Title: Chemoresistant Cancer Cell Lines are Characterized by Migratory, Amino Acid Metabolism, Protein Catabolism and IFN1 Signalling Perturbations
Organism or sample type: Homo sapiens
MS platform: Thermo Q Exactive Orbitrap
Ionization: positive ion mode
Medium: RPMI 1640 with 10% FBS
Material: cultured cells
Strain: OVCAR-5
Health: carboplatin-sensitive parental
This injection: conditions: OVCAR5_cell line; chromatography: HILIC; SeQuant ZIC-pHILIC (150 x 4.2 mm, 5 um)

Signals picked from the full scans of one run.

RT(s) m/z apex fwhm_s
937 399.144 2.3e6 20
937 590.857 1.7e6 33
937 170.950 1.4e6 45
937 347.958 1.2e6 10
937 696.817 1.0e6 12
937 393.932 7.8e5 10
937 360.923 7.1e5 37
938 128.946 2.3e6 4
938 611.869 2.2e6 42
938 146.165 1.7e6 334
938 539.915 1.0e6 9
938 1199.744 9.5e5 24
938 1011.269 9.4e5 10
938 144.959 9.1e5 11
938 380.926 6.8e5 8
938 437.896 6.7e5 10
938 442.875 6.3e5 11
938 145.028 6.2e5 26
939 128.937 2.3e6 12
939 144.963 1.3e6 14
939 88.979 9.8e5 6
939 707.879 8.8e5 7
939 1095.751 8.0e5 11
939 159.996 7.3e5 16
939 610.814 6.9e5 5
939 393.863 5.7e5 7
940 331.932 1.4e6 9
940 128.992 1.2e6 26
940 144.967 1.0e6 11
940 265.960 9.0e5 11
940 86.536 7.9e5 13
940 826.739 7.1e5 26
940 716.764 6.1e5 9
940 572.852 5.7e5 11
941 159.076 2.5e6 11
941 528.889 1.8e6 43
941 550.871 1.4e6 37
941 780.834 1.1e6 6
941 696.853 1.1e6 6
941 1222.721 1.0e6 34
941 381.879 9.9e5 53
941 686.331 7.3e5 32
941 318.885 6.7e5 9
941 1085.733 6.4e5 7
941 980.266 6.1e5 7
941 198.085 1.6e6 12
941 947.797 1.4e6 35
941 1032.767 1.2e6 21
941 950.736 7.5e5 9
941 677.815 5.7e5 12
942 832.314 1.2e6 32
942 812.304 1.0e6 26
942 907.779 1.0e6 14
942 561.894 1.0e6 68
942 400.148 6.3e5 5
943 128.943 2.3e6 35
943 319.904 2.1e6 53
943 415.223 8.1e5 29
944 790.323 1.5e6 14
944 717.332 1.2e6 14
944 128.915 1.1e6 16
945 717.833 2.6e6 46
945 154.947 2.1e6 48
945 612.872 9.6e5 57
945 86.537 9.3e5 10
945 213.099 5.9e5 11
946 297.922 1.8e6 61
946 1116.744 1.4e6 26
946 655.833 1.3e6 38
946 706.340 1.1e6 33
946 380.926 6.5e5 18
946 707.814 6.0e5 13
947 885.798 2.7e6 35
947 1147.733 2.3e6 30
947 1137.745 1.9e6 34
947 1221.725 1.7e6 36
947 1200.719 1.2e6 34
947 276.915 1.1e6 21
947 466.888 1.1e6 25
947 488.870 9.5e5 37
947 896.286 7.4e5 23
947 728.823 6.1e5 5
948 695.851 2.3e6 52
948 192.033 1.4e6 30
948 718.834 1.1e6 34
948 374.236 8.1e5 5
948 665.819 7.5e5 7
948 833.782 6.9e5 4
948 144.937 6.2e5 13
949 621.856 2.6e6 35
949 1115.762 1.7e6 34
949 477.332 1.5e6 74
949 1095.249 1.2e6 31
949 703.499 1.0e6 93
949 169.980 9.3e5 44
949 706.841 8.3e5 14
949 209.973 7.2e5 30
950 769.812 3.3e6 33
950 614.810 3.1e6 41
950 1198.744 2.8e6 35
